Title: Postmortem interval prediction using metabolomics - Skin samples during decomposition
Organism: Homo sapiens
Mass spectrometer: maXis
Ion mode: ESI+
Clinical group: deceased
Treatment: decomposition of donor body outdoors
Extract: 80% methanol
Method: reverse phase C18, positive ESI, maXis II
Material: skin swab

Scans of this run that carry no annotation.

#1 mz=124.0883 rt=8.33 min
m/z, relative abundance
123.0940, 21
123.9527, 13
124.0579, 8
124.0864, 100

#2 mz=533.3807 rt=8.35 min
m/z, relative abundance
102.0021, 61
107.0885, 62
117.0590, 49
123.0690, 49
123.0846, 41
139.1071, 54
155.0938, 41
159.1207, 39
169.1113, 46
175.1023, 41
190.0867, 37
191.1022, 46
193.2014, 47
195.1539, 40
224.2031, 100
242.2150, 77
248.1833, 50
251.1657, 46
251.2074, 50
261.1240, 38
278.2404, 49
291.2170, 53
324.2138, 40
369.3003, 46
513.3704, 43
530.3424, 46
531.3787, 79
531.4584, 48

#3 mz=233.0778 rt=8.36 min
m/z, relative abundance
212.0319, 100

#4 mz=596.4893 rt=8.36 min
m/z, relative abundance
95.0519, 9
152.1052, 14
170.1244, 17
170.1927, 9
179.1412, 8
221.1024, 8
240.1700, 24
240.1951, 44
241.2059, 16
258.1992, 10
272.1848, 7
277.2147, 12
279.2348, 18
280.2359, 9
295.2337, 10
296.2279, 11
297.2316, 7
314.2390, 40
332.2308, 12
338.2173, 7
339.2887, 53
340.2868, 7
341.2931, 11
578.4806, 100
579.4586, 33
593.4456, 12
594.4433, 31
596.4815, 55

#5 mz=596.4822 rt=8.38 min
m/z, relative abundance
107.0897, 3
137.0967, 3
152.1045, 6
161.1404, 2
170.1111, 9
171.1086, 3
186.1362, 3
197.0960, 3
212.1971, 6
227.1245, 3
240.1953, 100
241.1949, 15
242.1950, 3
258.1994, 4
277.2148, 5
294.2108, 3
295.2263, 3
314.2302, 18
315.2324, 3
332.2512, 7
339.2918, 19
340.2900, 5
578.3624, 4
578.4800, 56
579.4886, 21
580.4440, 4
580.4750, 3
596.4816, 43

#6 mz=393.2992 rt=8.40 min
m/z, relative abundance
93.0760, 6
95.0874, 8
109.0957, 4
113.1306, 10
149.0244, 87
150.0227, 10
151.0269, 7
157.1055, 6
159.1192, 4
160.0929, 6
165.1693, 5
166.9709, 4
167.0368, 48
168.0486, 4
207.2107, 5
227.1754, 5
233.1067, 4
239.1036, 4
241.1982, 8
255.1877, 4
279.1346, 11
279.1577, 10
289.2921, 5
301.0675, 4
377.3080, 4
391.2786, 9
391.3972, 4
393.2946, 100

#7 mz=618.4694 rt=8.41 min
m/z, relative abundance
90.9718, 7
98.0624, 7
191.1383, 7
235.1470, 10
261.1095, 8
261.1775, 7
265.1628, 7
285.2481, 8
292.2226, 11
305.0247, 7
317.2064, 12
335.2161, 100
335.2758, 8
336.2167, 14
336.2514, 10
338.2553, 10
360.3139, 7
369.0826, 7
392.2408, 7
599.4647, 8
599.5002, 7
599.5737, 9
615.3527, 13
615.4150, 30
615.4605, 50
616.3301, 10
616.4519, 48
616.5565, 8

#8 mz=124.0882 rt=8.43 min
m/z, relative abundance
123.1208, 12
124.0525, 26
124.0876, 100
124.1159, 4

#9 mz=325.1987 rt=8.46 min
m/z, relative abundance
109.1006, 6
139.0759, 4
161.1311, 9
167.1352, 8
197.0772, 5
223.1343, 4
237.2206, 5
238.9375, 2
256.2625, 21
265.2636, 5
270.2695, 6
277.1829, 3
282.2345, 4
284.2400, 4
284.2998, 6
290.1725, 7
292.2018, 3
307.2671, 8
323.2572, 11
323.3028, 7
325.1975, 100

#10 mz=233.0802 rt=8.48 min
m/z, relative abundance
105.0773, 13
233.0794, 100

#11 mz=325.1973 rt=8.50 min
m/z, relative abundance
157.0821, 11
191.2422, 5
206.2420, 14
227.9641, 4
256.2456, 9
256.2686, 8
283.2649, 12
285.2806, 15
308.2336, 9
323.2847, 42
325.1995, 100

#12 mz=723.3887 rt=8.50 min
m/z, relative abundance
100.0354, 3
177.1053, 3
179.0696, 3
226.1904, 3
242.1675, 4
309.1282, 3
321.1669, 4
365.1575, 4
410.1725, 3
413.3087, 3
421.2365, 4
439.2349, 5
441.3170, 3
442.3079, 4
445.2814, 5
467.2699, 3
537.1676, 3
555.1921, 7
590.4742, 4
611.2703, 10
612.2903, 4
667.3273, 10
668.3414, 6
720.4949, 3
720.5386, 5
721.5140, 3
721.5594, 4
723.3901, 100

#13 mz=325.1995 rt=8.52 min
m/z, relative abundance
121.0940, 7
156.1795, 3
165.1657, 5
198.1913, 4
255.8267, 2
256.2626, 11
257.2740, 13
283.3213, 3
305.2174, 4
307.2535, 5
308.1501, 5
323.1254, 6
323.2959, 9
323.3214, 5
325.1987, 100

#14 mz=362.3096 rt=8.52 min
m/z, relative abundance
98.0222, 21
98.0598, 100
99.0625, 17
105.0338, 11
122.1037, 24
153.1339, 14
163.0786, 34
185.1368, 10
195.1292, 16
207.0775, 9
251.1907, 11
255.1693, 12
265.2591, 12
303.2061, 10
304.2187, 15
347.2302, 8
360.2429, 10
360.3127, 51
360.3569, 11

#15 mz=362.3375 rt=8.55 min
m/z, relative abundance
90.9757, 53
97.0486, 38
98.0640, 88
111.0308, 14
122.9596, 21
163.0881, 78
164.0838, 36
209.1180, 29
247.2496, 43
265.2059, 33
276.2270, 33
343.1358, 36
360.2766, 28
360.3257, 100
360.3656, 88

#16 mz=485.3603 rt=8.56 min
m/z, relative abundance
95.0889, 2
136.1357, 1
155.0943, 1
171.1036, 1
177.0937, 1
181.0633, 2
197.1556, 2
200.1534, 1
210.1975, 1
222.1448, 3
222.1768, 1
224.2061, 2
283.2639, 1
285.2581, 2
291.1960, 1
293.2186, 2
309.2778, 1
312.2126, 2
323.3112, 1
324.3095, 2
372.3248, 1
451.3835, 2
464.4326, 1
467.3140, 2
482.3525, 1
483.3320, 3
483.4034, 2
485.3588, 100

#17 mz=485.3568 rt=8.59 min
m/z, relative abundance
85.0327, 11
121.1010, 10
149.1040, 8
151.0957, 9
175.0857, 11
197.1907, 11
201.1494, 43
202.1538, 18
204.1427, 17
209.1518, 9
210.1862, 17
242.1625, 11
242.2053, 17
277.2178, 8
311.2816, 9
323.2834, 8
324.2950, 19
325.3023, 11
407.3698, 9
427.2388, 15
438.3283, 8
465.3463, 8
468.3608, 9
468.4043, 11
482.3706, 10
483.3413, 13
483.4035, 7
485.3585, 100

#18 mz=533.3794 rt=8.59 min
m/z, relative abundance
101.0584, 6
111.0821, 6
149.0279, 5
163.1359, 7
178.0929, 7
236.1977, 6
243.1960, 6
251.2133, 5
252.2038, 5
268.1979, 6
270.1795, 10
279.2196, 11
292.2204, 5
293.2132, 11
313.2220, 5
324.2975, 5
391.2824, 6
432.3273, 5
455.3705, 5
512.4147, 5
514.4019, 13
515.4461, 5
517.4217, 7
517.4543, 6
531.3156, 7
531.3558, 7
531.4028, 10
533.3869, 100

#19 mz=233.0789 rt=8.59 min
m/z, relative abundance
98.0915, 100
230.9305, 51
231.2826, 60

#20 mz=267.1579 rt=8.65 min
m/z, relative abundance
110.0914, 19
179.1806, 21
205.1924, 20
249.1504, 17
265.2575, 16
267.1557, 100

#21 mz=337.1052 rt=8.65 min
m/z, relative abundance
135.1244, 2
221.2056, 1
226.2258, 1
240.2336, 2
254.2512, 1
255.2224, 1
263.1785, 1
296.2860, 2
310.2456, 2
318.3016, 1
318.3390, 1
321.2520, 2
321.3106, 2
322.3134, 1
335.1676, 2
335.2277, 1
335.2655, 2
335.3133, 1
337.1043, 100

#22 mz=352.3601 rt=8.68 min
m/z, relative abundance
88.1182, 11
97.0642, 7
100.0634, 6
113.0982, 7
151.0961, 6
156.1333, 5
171.1646, 10
183.1134, 7
184.1756, 10
213.1943, 5
221.0580, 8
222.0360, 9
267.1576, 7
267.2320, 8
284.2929, 11
295.2461, 6
295.3011, 10
296.8097, 6
300.1838, 4
313.3080, 9
331.3198, 9
333.2988, 20
334.2838, 5
334.3132, 7
350.1964, 7
350.3175, 11
350.3433, 14
352.3583, 100

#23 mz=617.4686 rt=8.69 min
m/z, relative abundance
125.0686, 17
135.1181, 15
148.1155, 18
179.1450, 25
195.1024, 30
209.1189, 19
259.1953, 24
262.2412, 15
279.2152, 19
316.2736, 15
317.2053, 39
321.2500, 17
321.2743, 37
324.3078, 27
333.1620, 16
333.1938, 18
335.2166, 52
335.3051, 17
336.2656, 18
337.2576, 25
337.3002, 15
614.4550, 16
614.4926, 25
614.5580, 19
615.4171, 59
615.4619, 100
615.4996, 69
615.5711, 20

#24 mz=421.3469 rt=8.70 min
m/z, relative abundance
91.0287, 8
123.1037, 9
133.1003, 8
137.0115, 10
139.1008, 10
158.1525, 9
162.9707, 10
166.1372, 9
173.1297, 32
174.1378, 9
175.1499, 12
180.9883, 28
185.1351, 7
191.1814, 8
192.1728, 9
213.1580, 9
217.1564, 100
218.1438, 9
289.2724, 8
293.1183, 16
325.2465, 8
349.1630, 12
363.2825, 8
365.1401, 8
367.1512, 8
418.8119, 8
419.4291, 10
421.3531, 56

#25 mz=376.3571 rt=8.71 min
m/z, relative abundance
121.0625, 10
133.1045, 12
149.0615, 11
176.8123, 6
183.0976, 12
184.0725, 6
195.1081, 11
304.2983, 8
320.2044, 8
349.3438, 3
374.2363, 13
374.3564, 9
376.3528, 100

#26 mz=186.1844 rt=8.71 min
m/z, relative abundance
116.1057, 15
143.9640, 15
149.0965, 10
149.8106, 6
186.1877, 100

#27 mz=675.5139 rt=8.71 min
m/z, relative abundance
193.1209, 15
206.1558, 18
233.1733, 14
235.1360, 15
249.1487, 19
251.2150, 14
297.2346, 14
305.2472, 19
323.2101, 18
325.2093, 26
329.1581, 15
347.1631, 14
354.3676, 25
365.1315, 43
375.2385, 15
376.2600, 22
382.3355, 25
388.2646, 17
391.2931, 28
392.2056, 15
393.2951, 22
394.2856, 22
404.2592, 22
469.4314, 19
597.4493, 15
658.5141, 27
672.4927, 28
673.4934, 100

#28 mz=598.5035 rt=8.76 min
m/z, relative abundance
109.8786, 17
119.0871, 16
147.0645, 16
163.1188, 19
166.0940, 19
177.1370, 17
212.1992, 18
215.1783, 24
219.1405, 19
228.1587, 17
229.1364, 21
231.1240, 17
240.1906, 100
241.1981, 18
281.2485, 38
299.2535, 18
317.1130, 31
317.2212, 34
318.2069, 18
322.2461, 17
334.1987, 18
413.3961, 16
487.3719, 20
564.4560, 18
580.4916, 66
581.5142, 29
595.5012, 27
598.5032, 50

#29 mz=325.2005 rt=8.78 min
m/z, relative abundance
95.0607, 7
182.1800, 9
190.0863, 6
205.1193, 6
213.0429, 6
215.1859, 3
219.1362, 9
233.0122, 8
235.1610, 5
256.2803, 7
265.2392, 6
285.2794, 10
285.8908, 6
296.2675, 6
296.3275, 6
297.3007, 4
297.3341, 6
307.2578, 5
308.1991, 3
323.1646, 5
323.2913, 4
325.1980, 100

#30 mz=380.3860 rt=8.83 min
m/z, relative abundance
95.0840, 6
97.0303, 8
118.0871, 11
147.1671, 1
149.1254, 4
171.1597, 9
184.1626, 5
209.2352, 6
224.1926, 6
234.1815, 6
237.1621, 4
240.2383, 10
241.2013, 9
262.1364, 8
263.1835, 5
265.2635, 6
319.2304, 6
323.1688, 8
338.3619, 4
339.1939, 5
346.3459, 4
357.1871, 4
360.2213, 5
364.2556, 4
378.2725, 14
378.3035, 5
380.3856, 100
